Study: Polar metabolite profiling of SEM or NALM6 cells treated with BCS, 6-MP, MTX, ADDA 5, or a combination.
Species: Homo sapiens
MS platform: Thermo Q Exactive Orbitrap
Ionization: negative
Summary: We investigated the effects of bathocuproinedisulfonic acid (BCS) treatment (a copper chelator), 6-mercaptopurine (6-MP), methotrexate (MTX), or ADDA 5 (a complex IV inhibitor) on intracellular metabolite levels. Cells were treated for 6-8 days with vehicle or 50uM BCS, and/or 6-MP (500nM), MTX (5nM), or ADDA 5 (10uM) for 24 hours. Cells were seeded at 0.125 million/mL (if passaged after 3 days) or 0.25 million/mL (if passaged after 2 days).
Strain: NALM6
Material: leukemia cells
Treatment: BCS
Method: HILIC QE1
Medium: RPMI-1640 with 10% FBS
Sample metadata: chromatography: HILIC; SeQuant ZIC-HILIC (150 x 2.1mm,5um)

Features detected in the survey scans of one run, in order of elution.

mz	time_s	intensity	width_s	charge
129.039	540	5.5e5	6	-
208.986	542	5.9e5	11	-
88.004	544	1.3e6	14	-
89.025	545	6.0e6	11	-
71.014	545	4.0e6	21	-
339.960	545	2.9e6	4	-
130.999	545	2.3e6	19	-
112.012	545	2.2e6	21	-
390.037	545	1.9e6	3	-
277.944	545	1.8e6	3	-
73.030	545	1.8e6	19	-
146.046	545	1.7e6	29	-
190.036	545	1.7e6	29	-
392.037	545	1.3e6	3	-
112.988	545	1.3e6	14	-
385.063	545	1.1e6	4	1
361.019	545	1.1e6	4	-
381.045	545	8.2e5	4	-
302.052	545	8.0e5	3	-
208.046	545	6.5e5	8	-
441.051	545	6.3e5	3	-
130.015	545	5.4e5	6	-
411.049	545	5.3e5	3	-
379.030	545	5.1e5	4	-
366.068	545	4.9e5	3	-
83.025	545	4.5e5	18	-
337.042	545	4.3e5	3	-
174.017	547	5.2e6	6	-
119.035	548	3.0e6	13	-
147.024	548	1.7e6	10	-
367.053	548	1.6e6	3	-
86.001	548	1.5e6	18	-
129.014	548	1.2e6	11	-
129.015	548	1.1e6	11	-
385.063	548	9.7e5	8	-
147.021	548	7.9e5	8	-
211.035	548	7.0e5	14	-
421.074	548	4.1e5	12	-
147.024	550	1.3e6	11	-
339.960	552	2.7e6	6	1
392.037	552	2.4e6	6	1
425.004	552	1.2e6	7	1
343.029	552	6.3e5	7	-
281.028	552	5.8e5	7	-
251.018	552	4.4e5	7	-
426.023	553	1.5e6	8	1
411.049	553	9.4e5	7	-
599.020	553	8.0e5	10	-
341.073	553	7.9e5	6	-
426.058	553	3.7e6	7	-
257.982	553	2.6e6	6	-
138.020	553	2.6e6	10	-
402.062	553	1.8e6	9	-
423.040	553	1.5e6	6	-
294.084	553	1.4e6	7	1
441.051	553	9.3e5	6	-
217.016	553	9.0e5	13	-
361.040	553	5.9e5	7	-
339.058	553	5.4e5	8	-
365.085	553	5.3e5	4	-
174.013	553	5.2e5	31	-
193.062	553	4.7e5	13	-
481.041	553	4.7e5	6	-
365.054	553	4.7e5	8	-
160.041	553	4.5e5	24	-
283.265	553	4.2e5	6	-
129.025	555	1.1e6	13	-
147.024	557	9.5e5	11	-
390.037	558	6.1e6	3	-
306.986	558	4.9e6	8	1
257.982	558	4.8e6	3	1
406.032	558	4.6e6	8	-
426.058	558	3.8e6	3	-
539.068	558	2.6e6	3	-
294.084	558	2.4e6	3	-
408.032	558	2.4e6	8	-
341.975	558	2.3e6	4	1
426.023	558	2.0e6	3	1
184.025	558	1.7e6	10	-
366.068	558	1.7e6	3	1
423.040	558	1.4e6	3	-
183.007	558	1.4e6	16	-
341.073	558	1.4e6	3	1
277.057	558	1.3e6	8	-
140.035	558	1.3e6	21	-
405.030	558	1.3e6	3	-
277.018	558	1.2e6	3	-
255.233	558	1.2e6	3	-
193.035	558	1.2e6	22	-
443.015	558	1.2e6	3	-
281.028	558	1.2e6	3	-
557.079	558	1.1e6	4	-
343.029	558	1.1e6	3	1
417.053	558	1.1e6	3	-
617.031	558	9.7e5	10	1
339.058	558	9.5e5	3	-
504.010	558	8.8e5	5	1
361.040	558	8.8e5	3	1
152.981	558	8.7e5	19	-
441.051	558	8.7e5	3	-
